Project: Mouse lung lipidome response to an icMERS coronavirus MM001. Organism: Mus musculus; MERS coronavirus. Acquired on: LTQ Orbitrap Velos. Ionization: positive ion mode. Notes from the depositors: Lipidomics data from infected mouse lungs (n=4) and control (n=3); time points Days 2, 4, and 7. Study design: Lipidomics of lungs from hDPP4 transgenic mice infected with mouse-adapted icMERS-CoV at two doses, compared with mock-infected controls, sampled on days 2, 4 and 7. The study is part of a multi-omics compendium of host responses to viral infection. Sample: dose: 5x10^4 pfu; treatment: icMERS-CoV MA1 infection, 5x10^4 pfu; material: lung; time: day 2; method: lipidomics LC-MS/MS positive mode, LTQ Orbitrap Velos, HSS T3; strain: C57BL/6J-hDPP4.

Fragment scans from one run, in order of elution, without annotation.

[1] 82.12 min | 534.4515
141.071 50
168.112 41
179.033 53
322.066 50
347.244 49
431.377 45
474.874 100

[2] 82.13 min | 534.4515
447.478 31
461.565 11
474.292 31
475.296 15
476.422 30
477.367 8
499.326 23
506.525 10
516.583 100
517.504 68

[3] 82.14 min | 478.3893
337.347 14
391.417 21
418.323 24
419.323 27
420.311 22
421.267 14
433.523 19
443.028 17
460.339 100
461.332 72

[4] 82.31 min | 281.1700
149.160 7
150.080 13
151.106 11
205.201 24
206.216 47
207.148 100
221.268 8
239.187 6
263.248 41
264.264 9

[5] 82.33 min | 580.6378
296.349 10
301.179 22
302.187 16
520.549 9
521.509 15
522.585 9
545.488 6
562.691 80
563.620 100
571.798 11

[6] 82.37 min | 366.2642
267.321 13
279.335 11
305.270 11
306.280 27
307.221 21
308.363 16
309.214 24
331.381 13
348.354 100
349.315 84

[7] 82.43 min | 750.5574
364.282 45
387.305 30
390.361 61
626.755 43
652.642 24
663.665 16
690.726 23
707.612 23
732.749 100
733.725 23

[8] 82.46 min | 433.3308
95.085 2
98.984 100
118.893 1
124.038 1
133.087 1
149.024 16
154.120 4
208.953 10
210.950 11
433.335 4

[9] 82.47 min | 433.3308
127.077 59
141.114 60
275.141 100
289.146 99
293.180 21
307.204 18
320.986 63
322.983 59
415.336 43
416.375 32

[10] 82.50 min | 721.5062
95.085 1
123.117 1
124.999 2
184.073 100
185.077 10
255.118 1
469.195 2
595.341 2
601.511 1
623.501 2

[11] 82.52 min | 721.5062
184.035 54
595.555 32
597.623 26
606.752 13
623.672 50
661.438 72
662.492 16
663.494 22
703.392 100
704.696 33

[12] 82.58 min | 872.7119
184.013 37
573.658 14
575.601 45
577.668 9
599.558 43
601.608 11
687.841 8
837.851 9
854.861 10
855.869 100

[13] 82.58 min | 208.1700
148.112 1
166.086 1
166.123 1
166.159 1
190.159 1
208.169 100

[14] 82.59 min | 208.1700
112.104 7
131.168 6
162.180 47
165.189 10
166.943 14
173.089 8
175.197 5
180.169 59
181.100 9
191.183 100

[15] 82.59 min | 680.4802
133.085 23
184.073 31
264.212 11
549.310 17
550.315 65
568.339 17
575.049 12
606.378 100
662.441 30
662.684 32

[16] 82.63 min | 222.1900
162.134 35
163.121 15
164.132 17
180.095 54
181.048 28
182.015 15
204.195 100
205.212 47
206.160 15
207.053 13

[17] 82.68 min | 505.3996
263.277 8
297.330 8
365.450 10
420.304 11
445.388 26
446.291 13
447.426 23
459.476 10
487.543 100
488.518 32

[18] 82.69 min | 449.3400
141.132 86
142.121 66
143.158 39
289.034 26
290.235 100
291.305 75
308.295 47
309.345 32
389.309 57
432.434 34

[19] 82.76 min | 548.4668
306.250 8
475.570 11
488.372 18
489.367 22
490.461 17
491.322 10
502.701 12
530.531 100
531.471 61
532.394 8

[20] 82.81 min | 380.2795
320.289 27
321.159 32
322.294 17
323.165 9
334.261 13
335.222 9
344.300 9
362.341 95
363.220 62
380.278 100

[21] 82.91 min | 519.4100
181.082 7
255.201 9
445.401 11
459.272 32
461.447 26
463.468 7
477.406 8
483.469 9
501.529 100
502.405 15

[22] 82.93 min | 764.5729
102.128 27
121.101 2
184.073 100
185.077 23
186.077 12
245.190 2
320.322 2
384.079 2
623.505 15
640.599 6

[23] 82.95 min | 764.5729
184.103 15
465.475 12
493.588 9
623.607 100
640.937 19
706.824 13
729.485 10
734.511 7
746.698 41
747.673 32

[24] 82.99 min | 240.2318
86.102 13
152.178 27
167.183 9
181.093 79
182.123 69
183.204 16
198.243 34
204.215 7
212.271 8
222.279 100

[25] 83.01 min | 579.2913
239.301 12
301.229 100
518.703 5
519.413 11
520.415 3
521.439 10
560.736 14
561.651 24
562.704 11
571.296 6

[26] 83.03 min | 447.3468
141.157 79
149.059 4
287.029 2
289.271 100
290.160 1
307.283 29
389.403 1

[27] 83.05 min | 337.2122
179.110 16
237.269 28
238.236 14
249.282 15
277.245 100
279.306 38
295.222 31
301.236 22
302.297 15
320.349 30

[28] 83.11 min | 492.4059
109.101 22
147.899 17
175.112 62
211.092 18
224.018 39
270.243 100
309.836 15
318.279 15

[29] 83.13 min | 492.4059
405.465 13
432.414 31
433.315 22
434.379 25
446.753 15
447.456 77
451.327 13
457.501 13
474.490 100
475.444 67

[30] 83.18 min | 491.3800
97.101 78
109.101 100
111.116 61
123.043 86
137.132 92
224.977 65
255.121 69
269.137 63
329.159 61
417.221 84

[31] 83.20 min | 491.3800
403.300 21
417.382 9
431.382 39
432.330 7
433.232 25
435.367 6
455.518 7
473.443 100
474.413 34
483.017 17

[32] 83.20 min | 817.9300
125.000 1
184.073 19
185.077 2
256.300 2
257.303 1
284.331 3
285.334 1
312.364 1
340.394 1
817.930 100

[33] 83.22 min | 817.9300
184.062 100
185.152 17
676.683 5
686.671 5
757.782 15
758.651 10
759.731 14
775.753 10
799.945 44
800.818 21

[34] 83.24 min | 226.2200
152.166 7
153.200 9
166.175 100
168.144 14
169.180 8
180.224 8
181.048 9
184.108 17
185.056 11
208.213 68

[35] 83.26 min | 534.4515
110.987 94
173.889 82
343.334 88
378.919 86
466.655 100

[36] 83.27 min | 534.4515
444.277 10
447.456 16
448.905 9
474.334 33
475.350 20
476.326 30
498.658 12
499.441 13
516.583 100
517.590 82

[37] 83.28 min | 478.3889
391.425 24
418.252 30
419.346 19
420.285 35
421.328 9
434.331 8
443.350 11
460.414 100
461.354 64
462.317 11

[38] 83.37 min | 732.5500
184.016 100
184.942 3
591.758 3
647.641 8
672.718 3
673.755 2
674.580 3
713.889 6
714.768 9
715.699 15

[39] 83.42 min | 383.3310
163.069 11
247.302 28
253.250 11
301.292 21
309.287 11
323.204 35
325.326 17
327.085 56
365.311 100
366.327 23

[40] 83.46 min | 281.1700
148.997 8
150.006 9
151.002 11
205.049 22
206.123 42
207.101 100
221.100 11
235.147 8
245.223 10
263.207 38

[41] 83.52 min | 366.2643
279.317 11
306.135 31
307.205 23
308.250 16
309.252 29
322.030 12
330.277 11
331.331 19
348.329 100
349.321 59

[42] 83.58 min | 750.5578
361.376 30
364.366 95
387.387 32
390.393 84
626.757 82
652.785 45
690.699 40
707.687 29
732.761 100
733.724 51

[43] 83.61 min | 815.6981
184.055 100
185.066 3
559.603 1
630.774 3
755.712 3
756.756 1
757.759 5
772.719 2
797.911 32
798.896 1

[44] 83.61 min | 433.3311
97.102 1
98.984 100
109.101 2
123.117 1
149.023 14
154.120 3
208.953 9
210.950 12
347.194 1
433.332 4

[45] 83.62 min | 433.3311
127.090 71
141.104 65
154.127 20
275.124 100
289.106 99
293.246 28
320.910 69
323.066 58
415.418 57
416.312 29

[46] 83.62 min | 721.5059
95.086 3
97.101 1
109.101 2
117.012 1
125.000 3
146.982 2
184.073 100
185.077 9
263.253 1
469.193 2

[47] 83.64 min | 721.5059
184.003 77
595.561 34
597.690 36
623.585 52
661.543 51
663.610 37
685.857 18
702.783 29
703.682 100
704.669 63

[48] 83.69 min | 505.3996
364.338 6
417.458 7
420.504 5
445.435 7
447.199 17
460.123 5
487.477 41
488.306 11
497.044 7
505.406 100

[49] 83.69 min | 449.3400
85.070 18
99.134 23
141.171 72
289.239 26
290.331 83
291.309 100
309.319 25
389.383 32
391.419 19
432.369 26

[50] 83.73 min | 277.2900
132.138 44
146.154 100
149.024 2
221.117 5

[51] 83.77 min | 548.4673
264.329 10
461.428 15
488.498 25
489.538 21
490.456 19
491.421 8
502.813 11
530.581 100
531.526 73
539.859 9

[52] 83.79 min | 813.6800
184.085 100
185.192 3
628.713 4
728.647 7
751.884 2
753.794 4
754.739 5
755.698 4
795.860 31
796.867 3

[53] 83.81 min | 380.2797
320.215 44
321.228 21
322.158 21
323.269 11
336.271 12
344.254 17
345.352 10
362.286 100
363.315 49
380.276 81

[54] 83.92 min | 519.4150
255.293 11
387.393 13
443.269 9
445.467 16
453.554 8
459.393 35
460.372 10
461.476 28
501.502 100
502.525 35

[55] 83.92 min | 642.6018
106.915 6
255.232 13
317.125 5
342.325 5
496.256 6
497.266 5
513.355 5
525.581 9
573.740 5
642.594 100

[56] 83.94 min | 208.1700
148.112 1
166.086 1
166.123 1
190.159 1
208.170 100

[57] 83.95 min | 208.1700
110.085 13
116.038 11
133.055 21
153.059 10
163.138 11
166.107 100
180.191 15
191.238 94
191.879 13
193.154 14

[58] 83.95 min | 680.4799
155.834 16
311.290 33
494.248 17
512.269 22
550.313 82
568.318 16
605.378 22
606.381 100
662.442 34
662.681 44

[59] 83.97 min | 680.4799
620.535 18
621.469 9
622.566 12
623.723 7
624.630 30
636.487 5
645.675 8
661.990 18
662.637 100
663.666 76

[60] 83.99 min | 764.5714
184.112 24
185.134 7
465.541 8
623.652 100
640.833 11
704.560 15
721.715 10
746.124 9
746.750 31
747.786 34

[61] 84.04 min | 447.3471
83.102 1
85.109 18
99.103 19
141.145 72
149.046 4
287.914 3
289.156 100
307.287 30
429.493 2
430.469 2

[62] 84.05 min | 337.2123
249.215 12
277.184 45
278.268 10
279.157 17
291.317 14
293.220 11
295.220 19
301.307 12
319.272 100
320.254 20

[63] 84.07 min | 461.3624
85.100 35
99.089 36
141.110 76
155.114 57
289.128 100
303.117 86
307.314 35
321.224 32
403.285 19
443.409 36

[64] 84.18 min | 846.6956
184.055 100
547.531 11
549.624 13
573.665 17
575.613 25
601.781 8
661.671 23
786.718 7
828.770 20
829.882 19

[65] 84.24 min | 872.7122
184.040 30
573.623 12
575.593 54
577.654 6
599.614 42
601.597 7
687.766 8
837.877 9
854.853 10
855.925 100

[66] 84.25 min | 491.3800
95.085 61
109.101 100
111.117 97
123.041 98
137.057 71
179.028 60
211.091 70
417.223 78
449.837 51
489.212 53

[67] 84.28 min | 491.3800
343.230 10
403.139 21
431.301 26
432.281 16
433.362 25
447.367 9
455.490 10
473.472 100
474.422 32
482.943 12

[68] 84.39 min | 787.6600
184.105 100
184.997 9
646.923 4
725.782 4
727.773 11
728.715 4
729.849 6
769.155 4
769.849 44
770.813 9

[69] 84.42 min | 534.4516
96.876 68
145.848 76
150.006 78
246.229 79
250.744 74
474.873 100

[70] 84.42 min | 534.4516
447.368 22
449.255 14
474.332 22
475.256 16
476.350 16
488.688 9
490.321 8
499.494 12
516.513 100
517.470 71

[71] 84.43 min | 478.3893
391.258 23
418.320 24
419.259 26
420.376 25
433.343 13
442.450 14
443.299 11
459.510 12
460.419 81
461.314 100

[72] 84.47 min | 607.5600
137.088 4
151.188 4
193.229 3
267.247 46
495.426 10
547.467 9
549.449 4
551.418 100
589.569 21
590.750 63

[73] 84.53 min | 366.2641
211.253 8
266.123 8
278.344 8
296.290 8
306.207 13
307.283 19
308.324 13
309.223 19
348.411 100
349.391 89

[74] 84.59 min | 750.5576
361.370 19
364.307 76
387.189 36
390.385 90
626.728 63
652.650 39
663.578 39
707.672 24
732.598 100
733.746 45

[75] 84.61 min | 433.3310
98.984 100
109.101 2
123.116 2
149.023 15
151.149 2
154.120 4
155.124 2
208.953 9
210.950 10
212.947 2

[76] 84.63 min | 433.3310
99.130 21
127.155 53
141.140 66
275.146 100
289.256 73
293.289 30
321.010 75
323.021 55
415.407 44
416.465 23

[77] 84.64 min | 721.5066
95.085 3
97.102 2
109.101 4
125.000 3
146.981 2
184.073 100
185.077 11
343.059 2
464.227 2
469.201 2

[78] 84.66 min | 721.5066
184.093 81
595.642 34
597.641 33
606.733 15
623.673 60
661.542 58
663.603 25
702.779 37
703.752 100
704.690 53

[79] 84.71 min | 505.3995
399.278 9
445.398 28
447.342 29
459.451 9
464.310 11
469.493 12
487.515 100
488.354 40
495.875 12
497.015 22

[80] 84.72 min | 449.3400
141.186 89
142.170 65
290.189 76
291.286 100
309.235 37
389.343 49
391.205 28
413.413 24
431.412 96
432.355 40

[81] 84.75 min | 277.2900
132.138 45
146.154 100
149.024 1
221.117 5

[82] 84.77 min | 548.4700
95.086 17
97.096 11
104.144 12
133.085 13
209.078 13
264.268 100
302.350 12
305.137 23
517.957 12
530.531 70

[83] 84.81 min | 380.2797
279.314 9
281.335 11
320.320 30
321.212 34
322.179 27
323.198 9
336.220 13
338.402 11
362.292 100
363.387 82

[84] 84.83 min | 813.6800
184.004 100
184.951 2
628.664 3
725.656 2
728.661 10
753.680 5
754.659 6
755.770 5
795.783 30
796.916 3

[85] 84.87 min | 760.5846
184.139 100
185.142 6
281.124 8
431.204 5
504.364 5
505.275 10
700.659 5
742.001 5
742.826 11
743.765 11

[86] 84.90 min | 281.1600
149.017 7
150.011 10
151.072 9
205.089 26
206.112 37
207.123 100
235.261 6
239.177 6
263.253 47
264.252 11

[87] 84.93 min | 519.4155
95.085 91
97.101 95
109.101 100
123.117 84
181.084 95
197.079 62
239.126 60
255.119 100
313.161 72
327.178 61

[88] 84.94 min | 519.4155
255.154 7
387.364 6
431.438 6
445.363 6
459.302 31
461.369 23
475.340 7
483.540 11
501.490 100
502.505 23

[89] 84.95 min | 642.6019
214.782 5
254.850 5
255.231 13
426.023 6
525.574 11
553.498 6
625.604 7
628.423 6
640.999 6
642.593 100

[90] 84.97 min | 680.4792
97.102 20
184.072 38
289.149 18
311.292 20
348.011 20
550.317 85
592.606 17
606.380 100
662.431 39
662.674 34

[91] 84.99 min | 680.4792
606.525 8
620.442 15
622.012 14
622.712 11
623.385 7
624.492 33
644.603 12
645.651 16
662.573 100
663.617 100

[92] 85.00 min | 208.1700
133.153 14
148.005 29
148.999 10
152.129 11
165.145 9
166.126 100
167.057 11
181.184 9
190.171 47
191.200 41

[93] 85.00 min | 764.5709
95.085 2
102.128 21
123.117 2
124.999 2
135.117 2
184.073 100
185.077 24
186.078 9
623.501 11
640.600 5

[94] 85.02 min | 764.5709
184.029 18
491.539 8
493.449 13
521.515 9
623.662 100
640.702 14
704.835 11
705.531 10
746.706 44
747.781 33

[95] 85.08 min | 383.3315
163.204 12
301.349 15
323.295 33
325.334 18
327.160 46
328.234 10
337.273 8
347.317 12
365.352 100
366.310 20

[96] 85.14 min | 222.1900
110.146 5
135.120 3
147.086 2
149.126 2
163.153 25
178.197 8
181.150 8
182.130 4
204.155 100
207.017 3

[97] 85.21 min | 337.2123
179.129 22
249.303 15
263.255 16
275.306 8
277.261 68
278.204 8
279.106 22
291.234 9
295.278 38
319.296 100

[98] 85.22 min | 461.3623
85.089 31
99.120 36
141.136 64
289.176 100
303.198 86
307.242 29
321.289 26
401.346 11
403.393 15
443.424 30

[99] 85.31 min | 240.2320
166.209 7
169.137 10
180.203 100
181.081 31
182.057 43
183.125 10
196.092 5
198.178 14
222.199 63
223.281 39

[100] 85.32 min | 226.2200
94.127 13
153.155 7
155.134 8
166.171 100
180.091 7
184.169 12
185.137 17
197.948 6
208.217 48
209.226 21

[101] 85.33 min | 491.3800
95.086 61
102.993 60
109.102 91
118.915 49
149.134 48
189.163 46
197.079 61
219.211 58
255.120 93
417.219 100

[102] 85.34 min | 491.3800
403.255 13
431.272 35
432.223 7
433.247 27
435.452 7
447.512 7
455.556 9
473.448 100
474.394 31
483.030 20

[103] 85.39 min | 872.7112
184.061 26
573.610 11
575.562 44
577.590 8
599.631 40
601.623 9
687.819 9
837.678 7
855.264 13
855.923 100

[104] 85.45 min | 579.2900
267.244 7
301.210 100
518.766 4
519.517 6
520.566 4
521.530 8
560.692 11
561.575 28
562.580 10
571.248 4

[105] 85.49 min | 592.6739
591.552 1
591.664 10
592.308 1
592.392 1
592.438 1
592.488 1
592.676 100
592.831 1
592.875 1
592.917 1

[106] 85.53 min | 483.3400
227.217 18
295.245 7
329.314 9
395.446 9
423.295 51
424.402 11
425.365 18
465.485 100
466.471 40
474.909 8

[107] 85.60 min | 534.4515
216.083 66
216.107 79
474.870 100
494.235 71
504.196 86

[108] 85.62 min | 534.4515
446.397 13
447.342 12
449.299 10
473.576 12
474.399 25
475.278 14
476.332 26
498.536 13
516.504 100
517.521 71

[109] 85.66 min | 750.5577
364.363 42
387.358 16
390.364 38
626.793 42
652.754 32
663.678 27
690.588 15
692.745 21
732.784 100
733.851 28

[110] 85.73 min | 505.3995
333.394 14
421.123 14
423.278 22
445.495 51
446.370 23
447.421 31
464.029 12
487.406 100
488.325 40
496.328 26

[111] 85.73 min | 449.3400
99.136 22
289.332 26
290.338 65
291.229 100
309.229 30
389.460 23
391.323 31
407.382 12
431.470 71
432.371 39

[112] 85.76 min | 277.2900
132.138 43
146.154 100
149.024 2
221.117 5

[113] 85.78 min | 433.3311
98.984 100
109.101 2
123.116 2
149.024 19
154.121 6
208.953 15
210.950 20
212.948 2
246.846 2
289.808 2

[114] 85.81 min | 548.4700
97.101 26
102.142 15
120.008 19
204.939 16
205.077 20
221.236 15
264.269 100
401.356 15
429.008 20
530.529 73

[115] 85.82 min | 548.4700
264.288 14
461.545 11
463.221 11
475.500 14
488.527 19
489.387 12
490.360 17
502.566 10
530.530 100
531.500 77

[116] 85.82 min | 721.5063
95.085 2
125.000 2
146.982 2
181.083 1
184.073 100
185.077 11
469.192 2
595.338 2
601.509 2
623.492 3

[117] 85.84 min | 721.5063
184.093 80
533.411 16
595.530 35
597.648 43
606.727 22
623.679 59
661.657 64
702.947 51
703.728 100
704.787 57

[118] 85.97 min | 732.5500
184.021 100
185.009 2
591.724 2
647.610 9
671.833 3
672.702 4
674.478 2
713.904 5
714.728 14
715.646 13
